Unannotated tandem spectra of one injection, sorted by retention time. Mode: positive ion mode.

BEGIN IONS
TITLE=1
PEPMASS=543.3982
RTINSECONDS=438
83.0898 283
89.0633 292
102.0701 345
113.1339 230
117.0881 451
127.1519 265
133.0840 999
166.0925 314
177.1122 959
178.1212 239
183.2167 256
197.2275 230
198.2254 225
199.1283 230
213.1337 340
216.9174 225
221.1356 305
230.1485 270
232.1276 265
243.1468 279
256.1716 243
266.1722 310
285.2701 252
296.1840 327
297.2541 261
305.7488 230
327.7555 318
352.2502 300
428.2488 239
446.2771 265
460.8105 256
501.3740 274
512.8699 234
534.8823 513
535.3867 513
543.3979 796
END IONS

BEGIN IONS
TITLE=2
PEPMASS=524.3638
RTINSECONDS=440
89.0582 353
102.0723 365
115.1196 413
133.0863 999
133.1111 341
144.0757 341
155.0952 431
164.1027 377
177.1156 801
188.1031 437
220.1264 431
241.2504 395
252.1689 353
269.1350 335
276.1494 335
284.2319 365
303.6876 407
309.1928 401
327.2015 550
331.2450 359
350.2739 401
393.7864 329
414.7621 353
415.7698 329
417.2425 383
417.7371 359
457.3520 341
469.8545 389
504.3608 347
509.3911 329
512.8626 341
513.3736 909
515.8479 383
521.3853 557
521.8823 395
522.3859 335
END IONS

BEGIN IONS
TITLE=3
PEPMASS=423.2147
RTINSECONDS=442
134.0900 190
149.0258 58
173.1368 213
199.1249 263
203.0772 155
239.1471 271
241.1577 163
243.1777 143
275.2483 166
279.2325 232
288.9196 201
296.3602 23
314.0776 201
317.2776 54
323.2114 128
339.2597 77
347.8077 190
358.8870 151
375.7835 263
387.2651 263
406.3467 201
407.2207 54
407.3349 128
421.3329 166
423.2182 999
END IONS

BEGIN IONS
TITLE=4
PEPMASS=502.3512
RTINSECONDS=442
89.0600 504
97.1010 477
99.0441 540
102.0661 648
103.0687 657
111.1152 459
125.1335 747
133.0863 576
134.0946 504
151.0957 864
155.0976 657
178.1132 666
208.1424 828
210.1160 567
221.1420 531
237.1397 549
242.2610 477
244.1304 459
248.2069 504
254.1456 522
286.2194 558
340.7333 603
350.1920 477
367.1972 468
393.2382 603
395.2279 999
395.7241 576
414.2996 486
483.8406 513
490.8495 828
491.3482 801
491.8590 504
493.3274 495
494.8411 648
500.3595 639
502.3532 873
END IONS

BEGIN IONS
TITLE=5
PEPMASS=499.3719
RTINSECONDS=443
87.0445 437
89.0604 731
131.0640 490
133.0828 901
134.0946 544
146.0895 580
161.1178 419
171.1051 500
177.1102 999
178.1132 455
188.1030 571
195.1253 624
199.1277 696
204.9086 473
219.1336 544
221.1481 464
243.1451 446
285.1912 401
330.2326 401
362.2202 598
362.9204 455
371.2616 455
384.2415 687
392.7500 446
393.2579 606
441.2357 428
462.3566 455
480.3881 722
481.2599 678
482.8399 544
490.8631 482
491.3663 464
492.3579 518
493.3463 776
493.8310 410
499.3789 651
END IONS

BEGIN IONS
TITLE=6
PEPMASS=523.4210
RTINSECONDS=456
89.0579 999
99.1214 511
113.1340 433
133.0882 480
134.0947 614
135.1164 385
175.1517 323
177.1115 771
183.0796 393
185.1566 370
197.2221 330
239.1616 409
244.8424 315
247.0934 370
267.1105 260
267.8387 378
269.1352 456
275.1990 433
283.1777 519
286.2802 299
321.9014 378
327.1993 763
331.3103 260
333.2344 315
350.8957 378
373.3254 362
384.2941 307
388.7495 519
437.2732 346
467.3975 385
479.3346 354
479.3955 417
483.2291 378
504.8434 370
505.2410 260
507.3836 574
END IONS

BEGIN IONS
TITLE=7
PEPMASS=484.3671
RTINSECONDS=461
85.1024 403
97.1031 493
133.0832 589
146.1040 333
151.1130 340
177.1093 416
187.0359 397
188.1034 352
210.1251 544
221.1394 333
223.1007 448
232.1217 429
236.0361 384
239.1585 410
244.8517 352
254.1427 365
255.1959 371
265.1640 340
276.1430 423
298.1667 423
299.2971 371
343.3134 512
353.2419 442
362.2248 544
362.7255 359
371.2343 532
372.2661 416
374.2268 416
377.2149 391
381.1944 384
408.7992 410
474.7062 359
475.8509 884
476.3556 999
477.3708 359
482.2872 340
END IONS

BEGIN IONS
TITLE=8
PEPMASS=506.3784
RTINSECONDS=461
87.0427 397
89.0604 617
102.0662 514
115.0749 375
123.0851 595
133.0854 691
155.1819 448
178.1229 507
179.1017 507
199.1222 455
203.1142 455
211.2574 411
213.1165 360
221.1453 382
243.1537 448
287.1756 382
291.2323 580
378.8073 360
379.7946 404
380.8335 397
381.3380 397
381.7768 360
384.2415 999
384.7384 382
392.7474 933
393.2385 382
395.7318 382
423.3560 478
435.3838 419
454.3387 375
485.7538 441
486.7401 455
497.8730 617
498.8625 455
500.3732 478
500.8714 478
END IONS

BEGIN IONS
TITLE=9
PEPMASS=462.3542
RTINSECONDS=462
89.0590 370
102.0683 370
107.0667 338
117.0947 414
133.0869 999
155.1053 285
166.0901 575
174.1246 301
183.2142 349
208.1370 338
210.1206 387
221.1392 317
232.1282 370
252.1660 338
254.1396 311
315.7396 328
327.2882 322
333.7247 285
340.2061 843
340.7154 408
343.3165 328
348.7221 526
349.2073 285
351.1971 301
351.3317 333
360.7088 285
362.3265 285
401.2978 338
412.2997 290
437.2418 290
445.3080 333
445.8241 322
453.8300 365
454.3332 698
454.8416 365
456.3205 660
END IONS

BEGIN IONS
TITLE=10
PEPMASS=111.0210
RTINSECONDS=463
91.0532 444
106.0140 999
END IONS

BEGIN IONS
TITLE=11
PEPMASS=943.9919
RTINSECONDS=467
174.9519 280
183.0986 480
184.8945 336
216.9148 448
228.2043 328
275.1597 503
296.8708 312
309.1163 408
310.1763 336
311.9539 431
333.0061 471
337.8703 392
348.8063 352
354.9293 288
362.0845 360
371.1702 431
378.9237 496
467.7589 352
480.8377 368
592.4630 304
639.6292 352
676.3766 304
687.2252 368
709.4036 384
731.5848 448
733.4786 431
745.2733 384
747.4348 360
747.5978 320
758.9573 392
809.4540 352
831.5302 471
871.0909 304
876.1498 288
921.6580 536
944.0054 999
END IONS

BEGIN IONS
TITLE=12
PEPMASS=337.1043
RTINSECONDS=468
90.0601 437
109.0650 437
149.1377 537
151.0960 520
163.1494 504
181.1214 621
184.8863 327
335.2554 277
337.1072 999
END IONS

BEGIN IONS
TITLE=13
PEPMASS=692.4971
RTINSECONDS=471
83.0845 141
131.0720 146
135.0911 110
177.1650 164
183.1013 123
199.1505 184
211.1074 138
215.1267 141
257.2422 105
273.9245 138
287.1859 138
294.6794 130
319.2252 120
387.2266 125
417.1254 143
419.2271 143
425.3466 151
436.1976 133
437.8350 107
466.2468 125
477.3307 146
518.3733 130
567.0432 125
577.3668 125
580.1789 123
636.4456 130
637.4440 110
655.4982 143
657.4846 123
663.8666 120
673.4432 128
679.2542 192
681.4943 148
690.4588 161
690.5078 158
692.5000 999
END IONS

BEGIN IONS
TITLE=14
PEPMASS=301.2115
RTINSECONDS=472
93.0674 269
96.0852 164
169.1633 150
183.1389 70
191.1117 150
207.1431 248
213.1109 112
239.2448 206
240.2359 154
249.1541 136
257.1753 147
258.2459 168
261.2014 129
283.1642 175
285.2387 154
301.2129 999
END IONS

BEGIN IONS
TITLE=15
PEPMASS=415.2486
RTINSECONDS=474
106.0488 46
111.0839 47
140.8962 59
143.0707 69
148.8586 52
148.9882 999
149.9967 89
150.9845 120
151.0935 46
167.0008 175
167.0240 38
190.9880 64
195.1034 43
205.0426 43
215.1208 62
299.2870 54
345.2511 35
390.2141 38
396.3671 40
397.1353 29
400.2791 65
413.2286 47
413.3256 64
415.2495 440
END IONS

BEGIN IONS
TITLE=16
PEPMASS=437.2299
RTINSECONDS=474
95.0862 155
142.0572 87
149.0236 115
171.1210 71
179.1204 80
191.1473 96
209.1075 73
217.1608 91
218.1697 67
231.2081 89
235.1666 60
239.1648 144
273.1879 138
285.2151 71
291.7280 62
303.2308 60
315.1606 86
330.2475 67
353.3318 82
359.0269 64
371.3292 115
372.2087 89
375.3141 78
379.3145 96
381.3266 82
399.3290 100
400.3188 73
401.3337 95
403.3593 82
419.3369 153
431.0107 75
432.9568 65
435.2057 84
435.2762 80
435.3426 75
437.2322 999
END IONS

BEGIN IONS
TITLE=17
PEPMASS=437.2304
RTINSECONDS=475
87.0445 85
133.9843 49
145.1037 85
161.8822 33
163.0909 16
175.1465 65
213.0005 74
223.0978 55
259.0819 69
281.1838 26
285.2520 42
301.2352 78
347.8081 31
353.3205 68
354.8018 47
371.1892 55
372.1665 64
381.3110 42
381.3459 70
383.3322 65
399.3329 46
400.3227 47
401.3336 53
409.3220 69
418.3156 22
419.3522 124
419.9802 31
422.3423 49
422.3995 34
426.3062 59
435.3051 53
435.3489 49
437.2298 999
END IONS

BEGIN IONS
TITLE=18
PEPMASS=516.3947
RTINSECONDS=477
85.0989 279
111.1175 279
113.1363 231
133.0816 243
137.1624 342
142.1686 223
199.1225 302
223.1277 183
239.8941 175
243.1318 294
245.1365 255
273.9970 219
276.8904 267
313.2736 183
341.9423 195
359.8148 167
386.2142 199
432.4649 179
449.1718 219
469.4417 291
477.3482 183
481.3510 259
481.4222 263
481.9676 171
482.3342 179
483.3707 251
497.3302 171
503.3933 223
505.3728 255
507.3521 183
507.9037 219
513.4311 223
514.0961 191
514.2944 179
514.8536 183
516.3969 999
END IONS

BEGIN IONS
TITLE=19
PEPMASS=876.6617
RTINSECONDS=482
89.0573 160
103.0527 141
105.0725 129
127.1452 122
133.0872 132
158.0879 153
169.1916 117
177.1151 156
185.1322 137
221.1453 132
248.0380 117
269.2885 120
327.2233 137
333.1691 105
353.2195 96
356.7852 101
365.1585 129
419.3651 115
435.2345 105
437.2358 120
459.2844 115
515.1237 113
522.3453 187
524.4009 134
577.3950 132
579.3790 115
594.1039 110
597.7922 139
620.5177 96
689.4569 113
829.6045 96
832.5444 98
842.5837 101
873.5502 125
874.6106 103
876.6602 999
END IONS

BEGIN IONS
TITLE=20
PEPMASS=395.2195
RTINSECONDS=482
115.0813 341
117.0903 317
127.1475 329
131.0846 299
142.9380 203
159.1344 84
177.1251 341
183.2114 161
187.0223 263
190.0604 263
192.1159 239
255.0962 299
263.0486 281
267.2664 317
297.1687 479
327.2197 371
329.2149 227
339.3296 233
343.7271 72
348.3273 48
367.0451 383
367.2051 329
373.2025 233
376.3004 269
377.3385 323
393.2982 311
393.3489 257
395.2215 999
END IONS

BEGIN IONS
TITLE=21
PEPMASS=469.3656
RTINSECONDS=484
89.0599 814
95.0823 752
107.9674 530
111.1195 629
121.1169 185
125.0980 567
139.0475 210
147.1198 777
149.0332 506
194.9922 481
199.0914 604
252.1627 666
254.1458 999
255.2150 456
261.1048 715
289.7348 123
313.3068 567
319.2213 358
327.0902 555
337.0775 185
351.2051 604
361.2260 444
364.8015 925
404.7977 666
407.3237 925
409.3500 567
424.2972 370
433.7634 629
434.3701 370
437.3646 604
449.3886 481
450.4193 148
466.3150 395
467.3726 654
467.4189 419
END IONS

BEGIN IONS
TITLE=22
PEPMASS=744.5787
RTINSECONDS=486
76.0775 95
77.0988 95
111.1195 109
113.1403 113
117.0882 139
121.0993 107
123.0762 99
133.0853 586
161.1242 113
170.2145 131
185.0862 125
206.9140 87
221.1379 121
225.1095 145
225.2527 85
233.1769 87
240.1309 83
271.0234 95
309.2733 115
313.3103 87
327.1981 91
353.2232 97
395.2075 113
396.2243 123
472.1196 107
473.2433 113
482.3772 89
487.4113 109
497.3539 89
540.8663 89
700.9302 119
727.5571 185
728.5568 143
741.5554 89
742.6211 121
744.5811 999
END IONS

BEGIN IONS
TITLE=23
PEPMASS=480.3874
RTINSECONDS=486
89.0648 308
133.0867 999
137.1319 308
177.1119 416
193.1478 383
209.1275 316
226.9565 358
233.1708 483
238.2064 275
239.1431 400
249.1883 308
278.8817 458
291.1814 425
307.2072 316
331.8351 50
337.1067 366
338.2062 450
343.2149 508
345.7719 233
364.8888 341
395.2115 308
413.8387 333
415.2738 658
435.3666 466
436.3591 583
444.3099 350
445.3665 266
463.2421 458
463.4006 699
464.3595 333
464.4152 433
480.3905 666
END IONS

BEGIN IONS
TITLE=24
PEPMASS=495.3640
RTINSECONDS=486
107.0872 187
116.0772 219
140.0643 196
173.1526 306
181.1239 187
185.8904 192
191.1719 297
226.8667 205
229.0938 224
231.2019 201
238.9279 319
242.8618 228
244.8393 187
257.2547 178
285.2451 214
288.9164 192
301.2710 297
302.8291 214
304.0758 260
308.0788 306
327.2340 246
348.7874 173
374.2439 315
413.1879 196
437.2256 214
437.2523 251
442.3677 169
451.3732 292
457.3564 214
459.8213 242
475.3344 233
477.8385 178
478.3818 187
492.6789 214
493.3390 210
495.3663 999
END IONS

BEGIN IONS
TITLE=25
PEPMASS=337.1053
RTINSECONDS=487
103.0728 275
107.0686 133
108.0728 241
134.0302 71
184.8889 232
185.8822 208
218.0404 275
274.8396 170
283.1472 251
301.2917 331
312.9058 241
318.7810 265
335.1896 246
337.1047 999
END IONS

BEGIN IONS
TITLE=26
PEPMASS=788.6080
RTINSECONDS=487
89.0591 100
90.0619 100
113.1319 100
125.0980 177
131.0686 98
133.0842 215
140.0667 104
143.1134 104
177.1088 113
178.1133 109
200.9525 96
207.0942 134
221.1334 134
240.1494 89
248.8558 121
249.0565 89
283.1773 98
312.3012 141
383.3476 115
402.3655 89
407.3173 96
427.3697 113
429.2498 126
468.3519 96
491.1885 96
550.7119 111
597.4615 109
618.4098 94
650.1794 94
754.5134 145
771.5970 102
772.3118 102
785.5106 92
785.5496 102
786.6811 151
788.6103 999
END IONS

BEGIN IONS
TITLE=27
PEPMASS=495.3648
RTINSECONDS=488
109.0981 462
139.1131 420
155.0705 227
184.8903 579
201.1188 285
205.0851 411
221.1541 285
230.9118 470
235.1481 378
246.9496 369
252.8734 386
254.8213 537
261.0437 546
264.2719 537
273.0990 168
288.9097 353
309.6790 479
332.3024 395
344.8557 411
346.7077 470
346.7891 243
369.2993 437
381.3535 176
388.8552 218
400.8118 151
425.8833 160
429.2828 243
437.2274 260
441.3188 193
456.1498 336
477.4257 411
480.4101 395
493.3233 319
493.3807 302
493.4425 260
495.3689 999
END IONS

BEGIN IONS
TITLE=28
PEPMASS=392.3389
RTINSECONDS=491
95.0843 322
128.1426 362
128.9518 354
133.1022 242
144.1022 314
151.0947 524
156.9802 395
159.1571 153
167.0318 999
172.1159 475
177.1597 290
179.1099 379
184.8945 403
193.2005 266
206.0859 314
221.2254 210
241.2539 379
253.1868 516
257.1467 395
270.2455 210
316.2911 48
347.3007 226
348.3165 193
367.1979 467
371.2240 516
375.3034 322
390.2094 403
END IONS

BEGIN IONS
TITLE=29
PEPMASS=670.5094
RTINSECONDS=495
117.0883 282
117.1162 376
125.0981 237
135.0934 297
201.1078 302
223.2227 302
227.1304 203
241.0778 267
244.1743 326
249.1384 257
303.2205 232
313.2719 326
314.2684 232
371.2238 292
381.1908 237
385.2458 292
386.2414 228
389.2438 218
396.2326 208
439.3378 213
439.3712 277
443.2424 218
475.3392 282
505.3396 218
506.3993 223
532.3660 203
605.3989 198
617.8173 198
625.4949 252
628.3520 267
653.6315 198
655.4734 242
666.4300 267
668.6025 218
668.9625 228
670.5031 999
END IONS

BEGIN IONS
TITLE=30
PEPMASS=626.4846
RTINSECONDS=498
133.0883 666
149.1084 772
158.9613 652
170.9959 999
181.0837 533
181.1158 759
205.1904 852
207.1056 733
213.1308 613
219.1365 586
266.1657 559
269.2231 546
278.1815 613
284.8221 799
285.2752 639
301.1328 546
315.2343 613
318.9974 879
352.8943 693
353.2603 533
359.2186 652
369.2610 906
387.7856 693
444.8042 613
475.3038 786
498.3561 573
519.7222 639
557.3608 906
565.8926 559
595.4707 666
606.2886 626
607.4590 546
609.4929 559
612.5259 799
624.5559 559
624.8876 919
END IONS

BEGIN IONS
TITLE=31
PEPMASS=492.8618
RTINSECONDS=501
101.0965 326
115.1164 999
117.0860 265
133.0867 348
149.1497 381
159.1419 270
173.1526 315
174.1572 386
175.1359 265
176.9797 326
181.1213 397
183.2114 281
185.1337 331
186.1208 436
195.1283 265
203.1595 320
209.1879 248
214.1567 425
224.9366 292
231.2080 309
239.1524 370
281.1971 315
289.2376 309
295.9431 348
301.2124 430
329.2258 248
331.2198 386
371.2542 425
426.7270 320
431.8404 320
445.3162 287
449.3878 381
477.3651 276
477.4023 298
481.8623 364
491.3542 292
END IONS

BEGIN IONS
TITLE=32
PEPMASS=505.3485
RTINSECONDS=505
161.1293 285
175.1385 261
186.9272 182
209.1793 233
210.1119 266
239.2477 336
242.8402 75
250.1118 303
262.8616 177
264.9316 191
271.1315 93
285.8128 182
293.1557 266
310.8170 121
319.2959 187
320.8644 215
334.8222 84
338.8135 196
341.2953 318
368.0246 238
371.7945 145
385.3899 56
391.1874 215
392.7538 168
397.1588 28
420.7790 219
440.2797 243
461.3744 159
462.3527 177
463.2765 131
465.1696 243
471.7872 196
501.5746 112
502.4031 210
505.3499 999
END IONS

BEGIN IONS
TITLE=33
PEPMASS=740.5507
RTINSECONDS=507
131.0709 611
171.1388 495
199.1474 465
216.9263 456
227.1977 398
229.2141 485
255.0577 485
271.2263 756
277.1414 534
311.0763 543
326.8134 534
327.2483 407
336.7600 572
339.2818 592
365.1432 398
390.7352 592
427.2916 407
444.8421 475
451.3224 504
456.2686 524
468.3131 475
469.3505 495
482.3684 543
485.2805 553
603.4433 475
643.4954 534
661.4913 427
685.9534 495
697.4450 485
698.1382 427
703.5008 437
705.4900 398
716.9785 407
737.4341 437
738.4587 524
738.5149 999
END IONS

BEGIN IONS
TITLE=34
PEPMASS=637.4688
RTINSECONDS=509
97.9414 255
102.0662 274
109.1024 327
113.1319 293
133.0865 288
159.1219 399
177.1129 461
195.1033 298
209.0816 235
251.1914 240
261.1787 274
277.1813 269
296.2100 255
309.1616 279
309.2140 245
321.2456 331
329.2427 557
330.2475 307
333.7755 423
369.2384 264
374.1057 274
397.2580 307
401.1186 279
421.3338 288
492.3262 303
495.3523 250
500.3912 274
502.8246 240
503.8256 279
602.7407 240
618.4694 322
629.4484 394
629.4997 346
635.4349 562
635.4919 581
637.4673 999
END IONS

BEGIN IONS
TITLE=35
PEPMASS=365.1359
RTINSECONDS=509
101.0645 482
107.0913 605
151.0959 473
163.0731 280
180.8806 228
253.0980 552
285.2821 307
291.1375 579
329.1645 430
347.3004 175
347.3412 324
349.2407 289
349.2778 508
363.1708 430
365.1356 999
END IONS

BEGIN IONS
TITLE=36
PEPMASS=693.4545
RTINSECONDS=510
77.0603 229
133.0859 211
163.1567 296
171.1104 215
171.1390 507
175.1358 207
179.1814 226
209.0728 218
211.0967 307
215.1439 229
221.0772 181
223.1303 178
224.1738 240
227.2016 525
268.2291 200
271.1542 181
293.2236 181
305.1755 196
311.2977 196
331.2341 244
335.0730 192
341.9123 233
385.2531 248
414.8704 196
419.2468 192
437.2064 185
457.1947 192
506.3404 200
631.4644 178
654.4542 211
655.4972 252
660.4383 204
690.4926 259
691.4670 359
691.5081 240
693.4604 999
END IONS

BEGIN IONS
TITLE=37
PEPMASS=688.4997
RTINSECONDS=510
109.0981 396
112.0855 621
125.0957 522
132.8338 441
163.1263 531
189.1105 423
227.1260 720
227.1781 450
230.1149 468
235.1693 495
239.2321 441
284.0510 531
301.2191 468
302.1859 756
366.2950 477
382.3245 459
397.2043 585
397.2370 999
399.7060 441
402.2098 414
415.2132 486
415.2387 468
418.1444 468
435.2344 522
451.2590 459
483.3730 522
504.3384 486
507.0922 468
564.2339 405
609.4205 450
653.4539 612
653.6011 414
654.4644 441
667.4610 450
669.4482 414
685.3286 459
END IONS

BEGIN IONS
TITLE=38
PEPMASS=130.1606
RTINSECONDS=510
98.1775 355
99.5116 377
99.5889 185
108.5191 474
108.7806 155
109.0545 141
109.2290 155
130.1587 999
END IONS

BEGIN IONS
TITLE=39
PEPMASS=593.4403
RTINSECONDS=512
89.0591 660
111.0733 428
117.0924 369
133.0836 714
139.1482 458
158.1078 315
159.0992 309
162.1173 262
166.0899 422
177.1101 619
181.1533 262
185.1186 250
290.2458 274
292.3052 392
297.3158 268
297.8851 291
298.1700 357
321.8549 291
336.1819 315
336.2603 303
371.2348 315
399.8173 321
405.0895 256
421.2355 422
449.3448 303
459.2713 315
461.2716 392
500.8133 357
563.4031 333
575.4568 285
584.9318 321
585.4220 559
587.4056 380
587.9031 321
591.4173 333
593.4402 999
END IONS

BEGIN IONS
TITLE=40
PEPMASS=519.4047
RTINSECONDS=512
81.0316 407
99.0795 271
115.1115 810
117.0906 318
173.1544 999
174.1429 215
175.1316 311
185.1755 275
212.1801 195
214.1574 199
215.1440 199
228.2101 208
232.1914 235
243.0974 225
243.1821 347
249.2047 258
269.7208 271
270.2125 199
271.2297 268
272.1981 433
289.2385 202
290.2328 225
298.7361 585
309.2192 258
314.2682 202
347.2670 427
357.2886 232
365.2971 199
427.2940 228
447.2901 205
510.8840 228
511.3834 278
513.3761 232
END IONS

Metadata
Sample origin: Homo sapiens
Acquired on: maXis
This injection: treatment: personal products resumed; time: week 9; material: skin swab, Foot; clinical group: healthy; method: C18 positive ESI, maXis Q-TOF
Title: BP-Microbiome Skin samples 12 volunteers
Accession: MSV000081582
